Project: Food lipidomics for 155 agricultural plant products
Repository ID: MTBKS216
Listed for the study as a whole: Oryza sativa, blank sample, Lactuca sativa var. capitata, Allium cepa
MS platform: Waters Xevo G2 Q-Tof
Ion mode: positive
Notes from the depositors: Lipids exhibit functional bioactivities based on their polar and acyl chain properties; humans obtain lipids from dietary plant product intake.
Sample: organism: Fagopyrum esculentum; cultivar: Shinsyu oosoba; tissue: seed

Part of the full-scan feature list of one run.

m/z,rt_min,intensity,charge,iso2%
701.601,7.10,1.3e3,-,-
953.734,7.10,1.1e3,-,-
449.339,7.10,1.0e3,-,-
747.606,7.10,1.0e3,-,-
940.795,7.10,9.6e2,1,-
954.725,7.10,7.5e2,-,-
768.684,7.10,7.4e2,-,-
716.519,7.11,1.6e3,-,-
866.773,7.11,1.5e3,-,-
906.264,7.11,1.1e3,-,-
798.717,7.11,1.0e3,-,-
288.180,7.11,7.1e2,-,-
905.786,7.11,9.2e2,-,-
205.093,7.11,8.7e2,-,-
838.749,7.11,6.8e2,-,-
179.105,7.11,6.1e2,-,-
908.781,7.11,1.7e3,-,-
740.695,7.11,8.7e2,-,-
393.283,7.11,8.4e2,-,-
167.107,7.11,6.9e2,-,-
702.615,7.11,6.0e2,-,-
907.263,7.12,1.1e3,-,-
141.091,7.12,9.2e2,-,-
193.127,7.12,7.9e2,-,-
953.702,7.12,6.7e2,-,-
225.112,7.12,6.2e2,-,-
767.693,7.12,1.2e3,-,-
171.149,7.12,1.1e3,-,-
906.257,7.12,9.1e2,-,-
444.406,7.12,7.6e2,-,-
830.719,7.12,7.2e2,-,-
166.956,7.12,6.2e2,-,-
869.709,7.13,1.6e3,-,-
213.113,7.13,8.4e2,-,-
947.798,7.13,8.2e2,-,-
195.120,7.13,7.8e2,-,-
171.100,7.13,7.6e2,-,-
904.536,7.13,6.5e2,-,-
102.091,7.13,6.5e2,-,-
946.801,7.13,5.9e2,-,-
129.103,7.13,1.3e3,-,-
891.696,7.13,1.1e3,-,-
908.260,7.13,8.0e2,-,-
927.766,7.15,1.6e3,-,-
869.726,7.15,8.2e2,-,-
718.520,7.16,9.9e2,-,-
866.777,7.16,7.4e2,-,-
928.796,7.16,6.0e2,-,-
953.787,7.17,1.2e3,1,-
911.694,7.17,1.1e3,-,-
193.145,7.17,1.0e3,-,-
953.711,7.17,8.8e2,-,-
855.737,7.19,1.6e3,1,-
938.741,7.19,8.5e2,-,-
187.127,7.19,6.6e2,-,-
824.739,7.21,1.6e3,1,-
251.188,7.21,1.3e3,-,-
267.148,7.24,1.6e3,-,-
211.132,7.24,1.4e3,-,-
847.287,7.24,1.3e3,-,-
151.098,7.24,1.2e3,-,-
881.758,7.26,1.7e3,1,-
167.108,7.26,7.3e2,-,-
255.161,7.26,6.7e2,-,-
959.806,7.26,1.4e3,-,-
937.726,7.26,1.3e3,1,-
846.271,7.26,8.8e2,-,-
882.775,7.26,8.0e2,-,-
269.248,7.26,7.2e2,-,-
130.160,7.26,6.5e2,-,-
930.797,7.27,1.4e3,-,-
959.826,7.27,1.1e3,-,-
986.834,7.27,7.1e2,-,-
211.095,7.27,6.4e2,-,-
883.728,7.28,9.7e2,-,-
716.537,7.28,9.1e2,-,-
205.083,7.28,8.5e2,-,-
229.144,7.29,9.3e2,-,-
692.524,7.29,8.1e2,-,-
167.104,7.29,7.3e2,-,-
413.265,7.29,7.0e2,-,-
724.683,7.31,1.1e3,-,-
371.317,7.31,8.4e2,-,-
449.343,7.31,6.6e2,-,-
743.591,7.31,6.2e2,-,-
727.615,7.32,1.8e3,1,-
716.520,7.32,1.2e3,-,-
201.112,7.32,9.5e2,-,-
293.165,7.32,6.6e2,-,-
169.087,7.33,1.5e3,-,-
190.960,7.33,1.1e3,-,-
947.763,7.33,6.8e2,-,-
840.676,7.34,1.8e3,-,-
171.150,7.34,1.5e3,-,-
155.108,7.34,1.3e3,-,-
826.669,7.34,1.2e3,-,-
936.808,7.34,1.2e3,-,-
882.690,7.34,9.4e2,-,-
428.384,7.34,7.6e2,-,-
139.049,7.34,7.3e2,-,-
114.093,7.34,7.0e2,-,-
833.590,7.35,1.2e3,1,55
183.101,7.35,1.2e3,-,-
384.344,7.35,8.0e2,-,-
919.820,7.36,1.6e3,-,-
774.724,7.36,9.5e2,-,-
866.778,7.37,1.6e3,-,-
420.324,7.37,1.2e3,-,-
716.507,7.37,9.1e2,-,-
738.668,7.37,8.4e2,-,-
239.129,7.38,9.0e2,-,-
710.660,7.38,8.8e2,-,-
768.663,7.38,8.2e2,-,-
738.682,7.38,6.0e2,-,-
920.822,7.40,1.3e3,-,-
959.824,7.40,1.1e3,-,-
960.805,7.40,1.1e3,1,-
718.528,7.40,1.0e3,-,-
897.744,7.40,8.3e2,-,-
930.810,7.42,1.7e3,-,-
399.346,7.42,1.1e3,-,-
939.758,7.42,9.4e2,-,-
958.798,7.42,8.4e2,-,-
903.763,7.42,7.2e2,-,-
280.165,7.42,6.8e2,-,-
279.155,7.43,1.8e3,-,-
444.410,7.43,8.4e2,-,-
141.093,7.43,7.5e2,-,-
255.159,7.43,6.3e2,-,-
800.749,7.45,1.8e3,1,-
427.376,7.45,1.4e3,-,-
227.200,7.45,7.7e2,-,-
153.093,7.45,6.7e2,-,-
921.766,7.45,6.7e2,-,-
205.088,7.45,6.4e2,-,-
960.823,7.47,1.6e3,1,-
970.838,7.47,7.6e2,-,-
1004.848,7.47,7.6e2,-,-
923.801,7.48,7.9e2,-,-
225.109,7.48,7.4e2,-,-
876.770,7.49,6.6e2,-,-
970.850,7.51,8.1e2,-,-
840.699,7.51,7.8e2,-,-
984.810,7.51,7.0e2,1,-
213.112,7.51,6.6e2,-,-
935.705,7.52,1.7e3,-,-
960.836,7.52,1.4e3,1,-
698.668,7.52,1.1e3,1,-
928.799,7.52,1.1e3,-,-
420.317,7.52,1.1e3,-,-
957.794,7.52,9.5e2,-,-
826.776,7.52,9.4e2,-,-
764.671,7.52,9.2e2,1,-
693.646,7.52,6.9e2,-,-
826.755,7.53,1.6e3,-,-
183.140,7.54,8.7e2,-,-
719.673,7.54,8.3e2,-,-
167.108,7.54,6.1e2,-,-
371.316,7.55,8.1e2,-,-
449.325,7.55,6.1e2,-,-
841.714,7.56,1.4e3,-,-
790.692,7.56,1.4e3,1,-
738.671,7.56,6.7e2,-,-
428.388,7.56,6.6e2,-,-
413.266,7.56,6.5e2,-,-
941.737,7.57,7.9e2,-,-
840.711,7.58,1.4e3,-,-
193.144,7.58,1.2e3,-,-
201.107,7.58,6.1e2,-,-
229.144,7.58,1.2e3,-,-
961.818,7.58,1.1e3,-,-
103.113,7.58,8.2e2,-,-
188.958,7.59,1.6e3,-,-
729.632,7.59,1.2e3,-,-
960.789,7.59,7.1e2,-,-
745.617,7.59,7.0e2,-,-
167.108,7.60,1.1e3,-,-
123.082,7.60,9.5e2,-,-
923.789,7.60,9.4e2,-,-
260.146,7.60,6.1e2,-,-
399.340,7.61,1.4e3,1,-
129.103,7.61,1.1e3,-,-
241.146,7.61,7.5e2,-,-
111.087,7.61,6.0e2,-,-
718.534,7.62,1.2e3,-,-
157.088,7.62,9.6e2,-,-
949.790,7.63,8.5e2,1,-
449.335,7.63,6.3e2,-,-
293.174,7.64,7.5e2,-,-
209.118,7.64,6.2e2,-,-
413.259,7.65,1.1e3,-,-
239.123,7.65,6.4e2,-,-
197.114,7.65,6.1e2,-,-
816.706,7.66,1.7e3,-,-
894.817,7.66,7.3e2,1,-
429.243,7.66,6.1e2,-,-
894.785,7.67,1.7e3,-,-
870.719,7.67,1.1e3,-,-
961.830,7.67,9.9e2,-,-
949.776,7.67,8.8e2,-,-
